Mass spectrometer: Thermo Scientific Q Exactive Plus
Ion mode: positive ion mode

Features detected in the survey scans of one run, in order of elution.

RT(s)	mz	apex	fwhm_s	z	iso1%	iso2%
694	619.361	9.3e5	5	-	-	-
694	357.278	8.9e5	2	-	-	-
694	623.367	8.6e5	6	2	54	-
694	646.381	8.4e5	5	-	-	-
694	668.394	8.2e5	4	-	-	-
694	593.842	7.2e5	4	-	-	-
694	634.373	7.0e5	3	-	-	-
694	709.176	7.0e5	3	2	58	-
694	697.919	6.9e5	3	-	-	-
694	587.092	6.9e5	3	-	-	-
694	720.183	6.5e5	4	-	-	-
694	708.925	6.2e5	3	2	78	-
694	679.401	6.1e5	5	2	87	-
694	608.104	6.1e5	5	1	61	-
694	571.148	6.0e5	5	-	-	-
694	632.632	6.0e5	5	-	-	-
694	587.344	5.9e5	5	-	-	-
694	628.125	5.7e5	4	-	-	-
694	671.900	5.6e5	3	-	-	-
694	578.580	5.3e5	4	-	-	-
694	624.619	1.4e6	5	-	-	-
694	613.361	1.2e6	5	2	77	-
694	557.162	1.2e6	2	-	-	-
694	92.037	9.8e5	121	-	-	-
694	535.727	8.6e5	3	-	-	-
694	588.559	6.9e5	5	-	-	-
694	588.760	6.8e5	4	-	-	-
694	668.645	6.4e5	5	-	-	-
694	657.889	6.4e5	4	-	-	-
694	579.954	5.5e5	5	-	-	-
694	720.434	5.4e5	3	-	-	-
695	562.143	9.3e5	4	-	-	-
695	570.948	8.8e5	5	-	-	-
695	544.532	7.6e5	3	-	-	-
695	553.137	6.3e5	5	-	-	-
695	597.565	6.2e5	4	-	-	-
695	154.990	6.1e5	67	-	-	-
695	553.538	5.5e5	5	-	-	-
695	553.338	5.5e5	4	-	-	-
695	615.175	5.2e5	4	-	-	-
695	614.774	5.0e5	4	-	-	-
695	690.659	5.0e5	4	-	-	-
695	597.163	4.8e5	5	-	-	-
695	561.942	4.8e5	5	-	-	-
696	98.512	1.9e6	181	-	-	-
696	110.020	1.4e6	146	-	-	-
696	614.975	7.0e5	4	-	-	-
696	111.020	5.9e5	10	-	-	-
697	641.391	4.7e5	4	-	-	-
697	650.195	4.7e5	3	-	-	-
698	596.233	2.5e6	3	1	29	-
698	288.159	1.6e6	3	-	-	-
698	601.188	8.2e5	3	-	-	-
698	373.274	1.9e6	3	-	-	-
700	640.260	1.2e6	3	1	34	-
701	973.499	6.1e5	5	1	54	-
703	684.286	1.3e6	4	1	34	8
704	728.312	2.7e6	3	1	37	9
704	98.512	2.5e6	2	-	-	-
706	772.338	3.0e6	4	1	41	11
706	698.265	7.7e5	5	1	36	-
706	816.364	2.9e6	3	1	43	12
706	344.189	1.3e6	3	-	-	-
706	357.279	7.7e5	4	-	-	-
706	959.519	5.7e5	5	1	50	-
706	428.303	4.7e5	5	2	47	-
707	860.390	2.6e6	4	1	44	12
707	424.305	1.2e6	5	1	23	-
707	389.268	1.1e6	5	1	25	-
707	353.247	8.2e5	3	1	27	-
707	742.291	8.2e5	5	1	42	-
707	957.505	5.1e5	3	1	56	-
707	395.186	5.0e5	3	-	-	-
708	904.416	1.7e6	4	1	49	16
708	786.317	7.9e5	5	1	44	13
708	450.316	4.8e5	5	2	41	-
709	948.442	1.4e6	4	1	55	-
709	417.199	9.8e5	3	-	-	-
709	830.343	7.0e5	4	1	39	-
710	943.525	3.0e6	3	1	54	16
710	439.212	1.8e6	3	2	39	-
710	992.469	1.3e6	4	1	53	18
710	472.329	5.1e5	4	2	44	-
710	328.142	4.9e5	4	-	-	-
710	461.225	1.8e6	3	2	49	-
710	1036.495	8.3e5	4	1	54	-
710	510.238	8.2e5	6	2	48	-
710	874.369	6.2e5	5	1	44	-
710	452.712	5.7e5	3	-	-	-
711	549.277	3.4e6	5	2	59	-
711	483.238	2.4e6	3	2	46	-
711	540.764	1.3e6	5	2	53	-
711	532.251	9.8e5	5	2	54	-
711	474.725	7.2e5	3	-	-	-
711	364.194	6.9e5	3	-	-	-
711	918.395	5.9e5	5	1	51	-
711	466.212	5.1e5	3	-	-	-
712	571.290	4.3e6	6	2	59	-
712	593.303	4.3e6	5	2	62	-
712	505.251	3.0e6	3	2	42	-
712	562.777	1.2e6	6	2	61	-
712	576.277	9.4e5	5	2	65	-
712	554.264	9.1e5	6	2	61	-
712	496.738	8.1e5	3	2	52	-
712	488.225	6.5e5	4	2	41	-
712	446.202	5.4e5	4	-	-	-
713	615.317	3.6e6	5	2	64	-
713	637.330	3.2e6	4	2	68	-
713	527.264	2.7e6	4	2	54	-
713	412.290	2.5e6	6	1	19	-
713	584.790	1.2e6	5	2	68	-
713	575.371	1.0e6	3	-	-	-
713	468.215	9.7e5	4	2	47	-
713	606.803	9.7e5	4	2	72	-
713	518.751	8.9e5	4	2	50	-
713	395.264	7.4e5	6	1	18	-
713	558.346	5.3e5	2	1	31	-
714	681.356	3.0e6	4	2	65	-
714	659.343	2.9e6	5	2	69	-
714	703.369	2.5e6	4	2	85	-
714	725.382	2.3e6	4	2	76	-
714	747.395	1.9e6	3	2	74	-
714	512.241	1.4e6	3	2	54	-
714	490.228	1.1e6	4	-	-	-
714	406.352	1.1e6	3	-	-	-
714	628.817	9.5e5	5	2	70	-
714	650.829	8.1e5	5	2	58	-
714	672.843	8.0e5	4	2	51	-
714	250.178	7.3e5	5	-	-	-
714	598.290	7.2e5	4	2	72	-
714	620.303	6.7e5	5	2	74	-
714	642.316	6.2e5	6	2	63	-
714	716.869	6.2e5	3	2	68	-
714	694.856	5.7e5	4	2	62	-
714	664.329	5.2e5	4	2	84	-
714	769.407	1.6e6	3	2	68	-
714	578.280	1.5e6	5	2	69	-
714	600.293	1.5e6	5	2	62	-
714	534.254	1.4e6	4	2	47	-
714	556.267	1.4e6	4	2	61	-
714	622.306	1.4e6	5	2	66	-
714	791.421	1.2e6	3	2	90	-
714	644.319	1.1e6	5	1	30	-
714	835.447	1.0e6	6	2	74	-
714	813.433	9.5e5	3	2	87	-
714	708.355	5.1e5	3	2	65	-
714	591.780	4.8e5	4	-	-	-
715	666.332	7.8e5	8	2	92	-
715	688.344	7.3e5	8	-	-	-
715	857.962	7.0e5	4	-	-	-
716	501.382	1.4e6	9	-	-	-
716	577.651	9.9e5	4	3	81	-
716	637.021	4.9e5	5	-	-	-
717	562.976	9.9e5	5	3	98	-
717	592.326	9.3e5	4	3	89	-
717	651.028	9.3e5	5	3	164	-
717	548.635	7.8e5	4	-	-	-
717	551.625	5.7e5	4	-	-	-
718	621.678	1.3e6	7	3	69	-
718	665.703	1.2e6	5	3	68	-
718	655.688	1.2e6	4	3	150	-
718	754.384	1.1e6	5	-	-	-
718	636.351	1.1e6	6	3	83	-
718	724.738	1.1e6	4	-	-	-
718	776.395	1.0e6	4	-	-	-
718	680.377	1.0e6	5	3	134	-
718	695.054	1.0e6	5	-	-	-
718	710.358	1.0e6	6	2	67	-
718	647.373	9.8e5	4	-	-	-
718	637.355	9.2e5	3	-	-	-
718	694.394	7.7e5	7	2	88	-
718	625.108	7.0e5	5	-	-	-
718	680.140	6.7e5	3	-	-	-
718	702.153	6.4e5	4	-	-	-
718	505.334	6.4e5	6	-	-	-
718	602.844	6.2e5	5	-	-	-
718	739.081	6.0e5	7	-	-	-
718	645.356	5.7e5	9	-	-	-
718	647.122	5.2e5	5	-	-	-
718	679.889	5.0e5	9	-	-	-
718	702.404	4.9e5	5	-	-	-
718	695.389	2.2e6	5	-	-	-
718	641.346	2.1e6	3	-	-	-
718	685.038	2.1e6	4	3	71	-
718	483.352	2.0e6	8	1	26	-
718	758.416	1.8e6	2	3	95	-
718	743.740	1.7e6	5	-	-	-
718	753.756	1.6e6	2	-	-	-
718	842.436	1.5e6	4	-	-	-
718	596.986	1.5e6	4	3	118	-
718	729.063	1.5e6	5	-	-	-
718	343.295	1.5e6	2	-	-	-
718	514.357	1.4e6	7	1	38	-
718	788.101	1.4e6	4	-	-	-
718	628.603	1.3e6	3	-	-	-
718	798.411	1.2e6	2	1	42	-
718	699.713	1.1e6	5	3	80	-
718	626.337	1.1e6	3	3	109	-
718	582.310	1.1e6	5	-	-	-
718	864.450	1.1e6	3	-	-	-
